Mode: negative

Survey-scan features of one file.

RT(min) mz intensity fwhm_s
7.31 170.836 6.1e0 7
7.31 162.830 5.1e0 5
7.31 352.848 5.1e0 4
7.31 143.990 4.1e0 4
7.31 561.321 4.1e0 3
7.31 137.010 4.7e1 29
7.31 242.179 4.1e1 13
7.31 146.944 1.6e1 7
7.31 174.876 9.1e0 5
7.31 129.931 4.1e0 2
7.31 104.926 4.1e0 4
7.32 125.925 7.9e0 5
7.33 100.934 2.0e1 9
7.33 127.875 1.5e1 6
7.33 112.985 5.1e0 5
7.34 100.931 1.6e1 4
7.34 118.990 6.1e0 5
7.34 153.870 4.1e0 3
7.35 291.186 6.4e0 6
7.36 242.175 3.3e1 7
7.36 458.154 1.9e1 6
7.37 146.942 1.7e1 6
7.37 173.873 9.0e0 3
7.37 190.875 6.1e0 4
7.37 104.928 5.1e0 2
7.37 195.922 4.1e0 4
7.40 135.899 6.8e0 3
7.40 164.844 6.1e0 4
7.42 163.861 7.1e0 5
7.44 218.866 9.1e0 4
7.45 135.906 6.1e0 3
7.46 178.977 1.1e1 6
7.47 160.846 8.1e0 2
7.47 114.944 7.1e0 3
7.48 103.924 1.3e1 3
7.48 101.940 1.0e1 7
7.48 162.837 6.1e0 4
7.48 187.982 5.1e0 9
7.49 137.009 3.8e1 13
7.50 100.936 1.5e1 2
7.50 162.984 1.3e1 6
7.51 103.919 1.3e1 5
7.51 190.925 7.1e0 6
7.51 391.114 3.0e0 3
7.52 206.977 2.1e1 7
7.52 117.929 2.0e1 13
7.53 127.870 9.1e0 5
7.53 118.994 8.9e0 5
7.53 127.874 1.8e1 10
7.53 187.855 1.2e1 6
7.53 125.926 9.8e0 3
7.53 677.133 6.4e0 4
7.54 146.940 1.7e1 7
7.54 235.927 4.1e0 4
7.55 122.895 5.1e0 8
7.56 144.923 1.1e1 4
7.56 173.869 1.1e1 4
7.56 577.087 7.1e0 5
7.57 476.095 7.1e0 3
7.58 134.900 1.0e1 4
7.58 205.842 6.1e0 3
7.58 118.929 6.1e0 7
7.59 170.831 6.1e0 7
7.59 143.114 5.1e0 6
7.60 183.021 1.7e1 5
7.60 218.874 8.1e0 8
7.62 190.926 7.5e0 5
7.63 159.868 4.1e0 7
7.64 178.978 1.3e1 7
7.64 135.899 6.1e0 4
7.64 103.921 2.0e1 8
7.64 112.989 9.1e0 4
7.65 215.864 5.7e0 3
7.70 206.974 2.2e1 8
7.70 117.931 2.2e1 3
7.71 145.931 1.7e1 7
7.71 162.843 8.9e0 9
7.71 124.897 5.0e0 6
7.72 146.943 1.8e1 3
7.72 127.873 1.4e1 3
7.72 199.850 8.1e0 6
7.73 173.875 1.3e1 6
7.73 101.944 7.7e0 4
7.73 352.865 6.1e0 9
7.74 114.935 1.0e1 5
7.74 157.866 8.1e0 6
7.75 178.862 5.9e0 5
7.75 163.849 8.1e0 7
7.75 272.790 7.1e0 5
7.76 190.929 8.1e0 5
7.76 112.988 6.1e0 4
7.77 160.841 1.5e1 5
7.77 155.867 7.1e0 4
7.78 117.928 2.3e1 6
7.79 144.925 1.4e1 3
7.79 218.874 9.1e0 5
7.80 134.887 1.3e1 5
7.81 183.018 1.3e1 5
7.81 135.909 7.9e0 3
7.81 172.827 5.1e0 6
7.81 197.813 5.1e0 4
7.84 118.995 9.1e0 11
7.86 147.896 1.0e1 4
7.87 144.922 1.1e1 6
7.89 103.921 1.2e1 5
7.89 262.865 7.1e0 2
7.89 128.931 5.1e0 6
7.90 183.016 1.0e1 5
7.90 174.883 8.1e0 6
7.92 205.845 7.1e0 4
7.92 215.871 7.1e0 6
7.92 125.875 3.5e1 18
7.92 112.986 7.1e0 5
7.96 162.841 1.3e1 11
7.96 144.919 1.3e1 7
7.97 103.925 1.9e1 6
7.98 144.929 1.1e1 5
7.99 518.117 1.4e1 4
7.99 114.941 1.3e1 8
7.99 134.989 1.1e1 3
7.99 927.378 8.1e0 5
7.99 123.898 7.1e0 6
7.99 180.907 5.1e0 4
8.00 117.931 1.9e1 12
8.00 477.128 6.5e0 3
8.00 165.904 4.1e0 5
8.01 112.984 1.0e1 3
8.01 560.111 7.1e0 5
8.01 205.848 6.1e0 8
8.02 134.899 1.3e1 7
8.02 476.111 1.0e1 4
8.02 101.942 8.6e0 8
8.02 135.899 8.1e0 6
8.02 118.989 6.1e0 7
8.03 127.873 2.0e1 7
8.03 122.895 6.1e0 5
8.03 517.114 2.0e1 4
8.04 115.921 3.8e1 44
8.05 137.010 4.4e1 50
8.07 100.933 2.8e1 15
8.08 127.876 1.4e1 6
8.08 218.874 8.8e0 4
8.08 183.015 1.2e1 5
8.09 509.238 8.1e0 4
8.10 127.870 2.1e1 5
8.10 112.985 7.1e0 3
8.14 190.890 3.0e0 4
8.14 100.933 1.8e1 6
8.14 145.938 7.1e0 5
8.14 168.836 3.0e0 4
8.15 146.936 1.6e1 3
8.15 125.931 1.4e1 4
8.15 476.086 8.1e0 4
8.15 180.896 5.1e0 3
8.16 136.907 7.1e0 4
8.17 128.931 5.1e0 5
8.17 104.930 4.1e0 7
8.17 161.898 3.5e0 4
8.19 102.950 2.8e1 50
8.19 144.920 1.9e1 6
8.19 564.110 1.2e1 7
8.20 162.982 2.1e1 8
8.20 352.856 6.1e0 5
8.21 125.876 3.2e1 16
8.21 141.872 8.9e0 4
8.22 136.890 1.0e1 3
8.23 505.160 4.1e0 3
8.24 102.948 2.5e1 12
8.24 125.934 1.2e1 5
8.25 707.352 9.6e0 4
8.25 476.121 8.1e0 3
8.25 143.866 4.3e0 3
8.25 184.866 4.1e0 7
8.27 146.932 1.4e1 3
8.27 534.125 1.1e1 3
8.27 112.983 6.1e0 2
8.29 352.869 5.9e0 5
8.30 118.997 6.1e0 3
8.31 123.909 1.0e1 7
8.32 134.990 1.3e1 13
8.32 141.870 8.8e0 5
8.32 101.941 7.4e0 4
8.33 136.891 7.7e0 6
8.34 174.835 3.0e0 4
8.35 145.930 1.2e1 4
8.35 197.802 8.4e0 3
8.36 123.896 6.1e0 3
8.37 143.867 9.1e0 10
8.37 114.939 9.0e0 13
8.38 183.013 1.2e1 11
8.39 101.931 5.6e0 4
8.40 117.930 2.1e1 5
8.41 125.930 1.3e1 5
8.42 161.869 1.2e1 4
8.42 188.853 5.1e0 5
8.43 100.933 2.0e1 15
8.43 103.923 1.4e1 3
8.43 162.844 1.3e1 5
8.44 127.870 2.0e1 8
8.45 127.875 1.8e1 5
8.45 141.870 1.3e1 3
8.45 114.933 9.1e0 11
8.46 122.898 1.3e1 5
8.47 103.921 1.2e1 7
8.49 117.929 1.9e1 5
8.49 174.876 1.4e1 3
8.49 172.868 8.2e0 9
8.50 134.894 1.5e1 4
8.50 178.981 9.3e0 3
8.52 162.989 1.1e1 4
8.52 195.811 9.1e0 5
8.52 157.863 6.1e0 4
8.53 207.842 6.9e0 7
8.53 146.893 6.1e0 3
8.54 125.878 2.6e1 5
8.54 128.927 9.1e0 4
8.54 112.985 7.1e0 12
8.54 101.940 7.0e0 4
8.55 173.872 1.4e1 5
8.55 178.977 8.1e0 4
8.56 183.021 1.3e1 4
8.57 172.863 1.2e1 4
8.57 146.938 1.5e1 10
8.57 123.901 9.2e0 4
8.57 118.993 9.1e0 8
8.58 170.874 7.1e0 3
8.58 650.143 4.1e0 4
8.58 225.898 4.1e0 4
8.60 135.907 8.1e0 4
8.60 199.811 8.1e0 9
8.60 133.900 2.1e0 5
8.61 178.855 4.1e0 6
8.62 127.871 1.9e1 9
8.63 117.930 1.9e1 11
8.63 160.847 1.4e1 16
8.63 168.839 6.5e0 6
8.63 114.933 9.4e0 3
8.64 199.851 1.2e1 3
8.66 262.853 9.6e0 5
8.67 161.862 8.1e0 6
8.67 123.898 6.1e0 5
8.68 144.922 1.4e1 6
8.68 137.010 3.4e1 13
8.68 101.932 7.5e0 3
8.69 127.876 1.8e1 4
8.69 134.897 1.7e1 7
8.69 162.842 1.5e1 8
8.70 125.875 3.2e1 12
8.70 102.949 2.9e1 23
8.71 183.017 1.5e1 3
8.71 187.849 7.1e0 5
8.71 165.910 4.1e0 6
8.72 405.270 1.3e1 4
8.73 118.932 6.8e0 5
8.73 150.905 5.1e0 5
8.75 102.951 2.9e1 13
8.75 173.872 1.5e1 5
8.75 187.855 1.0e1 4
8.75 153.871 6.4e0 4
8.76 145.929 1.5e1 6
8.76 182.871 5.1e0 5
8.78 162.988 1.6e1 7
8.78 136.903 1.0e1 5
8.79 178.974 7.1e0 3
8.79 187.984 5.1e0 5
8.79 100.935 2.5e1 6
8.79 160.898 4.1e0 4
8.80 135.901 1.1e1 8
8.80 151.882 5.1e0 2
8.81 170.835 1.3e1 7
8.82 141.869 1.2e1 3
8.82 405.277 1.1e1 7
8.83 118.997 7.1e0 4
8.84 137.010 3.4e1 11
8.84 127.872 2.2e1 7
8.84 206.977 2.0e1 6
8.85 125.877 2.9e1 9
8.85 469.793 5.1e0 4
8.85 122.900 8.1e0 5
8.85 171.889 5.1e0 4
8.88 100.932 1.8e1 3
8.88 146.937 1.6e1 6
8.88 160.841 1.2e1 5
8.88 172.831 1.1e1 4
8.90 162.844 1.8e1 5
8.90 183.014 1.3e1 3
8.90 141.867 7.0e0 6
8.90 129.871 3.0e0 3
8.90 145.934 1.4e1 10
8.91 114.941 8.1e0 5
8.91 153.881 5.8e0 4
8.92 137.013 2.8e1 7
8.92 170.833 1.1e1 6
8.92 229.022 5.1e0 3
8.93 118.932 8.1e0 8
8.94 502.078 9.1e0 3
8.95 100.935 2.3e1 8
8.95 146.940 1.8e1 8
8.95 134.994 1.2e1 3
8.95 486.091 9.7e0 5
8.95 143.869 5.1e0 5
8.96 520.066 3.0e1 3
8.96 676.015 1.9e1 7
8.96 114.936 9.1e0 3
8.96 510.034 3.7e1 7
8.96 117.932 2.3e1 15
8.96 528.091 2.2e1 4
8.96 103.922 1.4e1 13
8.98 134.898 1.8e1 3
8.98 556.007 1.6e1 7
8.98 669.953 3.0e0 3
8.99 160.849 1.1e1 5
8.99 693.327 8.6e0 3
8.99 521.076 8.1e0 7
9.00 199.796 5.1e0 4
9.01 102.949 3.0e1 8
9.01 206.973 1.6e1 6
9.01 187.978 5.9e0 4
9.01 176.838 5.1e0 4
9.02 678.013 1.3e1 4
9.04 134.989 1.2e1 27
9.05 114.938 1.4e1 4
9.05 170.835 1.1e1 5
9.05 492.064 4.1e0 3
9.06 125.873 2.4e1 3
9.06 162.841 1.2e1 8
9.07 112.983 7.1e0 7
9.07 208.834 5.1e0 7
9.07 221.157 4.0e1 8
9.07 183.020 9.5e0 8
9.09 137.011 3.3e1 8
9.09 125.921 1.1e1 6
9.10 187.849 8.1e0 5
9.11 293.182 3.4e1 8
9.12 368.980 1.6e1 6
9.12 190.927 1.1e1 7
9.12 127.874 2.2e1 6
9.12 160.848 1.3e1 4
9.13 103.920 1.5e1 10
9.14 528.085 1.1e1 5
9.14 172.827 8.1e0 6
9.14 123.908 7.1e0 3
9.14 475.812 4.1e0 5
9.14 637.012 3.0e0 5
9.15 170.835 1.6e1 10
9.15 159.864 9.1e0 8
9.15 294.176 5.1e0 2
9.15 147.895 5.1e0 4
9.16 236.105 4.7e1 5
9.16 218.867 1.0e1 4
9.16 157.867 7.1e0 4
9.17 144.924 1.6e1 3
9.17 145.932 1.2e1 8
9.18 510.040 1.5e1 4
9.18 114.943 1.3e1 5
9.18 168.838 9.9e0 6
9.19 187.856 9.1e0 3
9.21 102.948 2.4e1 7
9.21 134.898 1.4e1 6
9.21 161.864 1.3e1 4
9.21 162.840 1.2e1 3
9.22 676.016 1.0e1 4
9.23 100.934 2.5e1 3
9.23 187.974 8.1e0 5
9.23 501.127 8.1e0 5
9.23 647.027 1.7e1 6
9.23 136.899 8.0e0 4
9.23 122.897 6.8e0 5
9.24 532.086 1.0e1 5
9.24 188.853 9.5e0 8
9.25 137.010 4.2e1 8
9.25 103.924 1.6e1 3
9.25 135.904 1.1e1 8
9.26 117.932 2.7e1 14
9.26 206.975 2.1e1 8
9.26 101.935 8.1e0 6
9.27 502.128 1.0e1 4
9.27 618.074 5.1e0 3
9.28 146.939 1.2e1 3
9.29 159.875 8.1e0 6
9.29 198.860 4.1e0 3
9.30 134.990 1.4e1 12
9.30 178.980 1.0e1 4
9.31 293.177 2.0e1 9
9.31 556.013 1.6e1 4
9.31 145.933 1.2e1 10
9.31 112.987 7.1e0 12
9.31 200.861 7.1e0 5
9.32 100.930 1.5e1 4
9.33 144.919 1.6e1 7
9.35 195.813 1.0e1 5
9.36 183.018 1.2e1 5
9.37 134.893 2.2e1 15
9.37 127.872 1.8e1 11
9.37 170.835 1.3e1 4
9.37 146.940 1.3e1 4
9.38 103.924 1.4e1 4
9.38 168.993 1.0e1 3
9.38 101.940 1.0e1 5
9.38 157.865 6.1e0 5
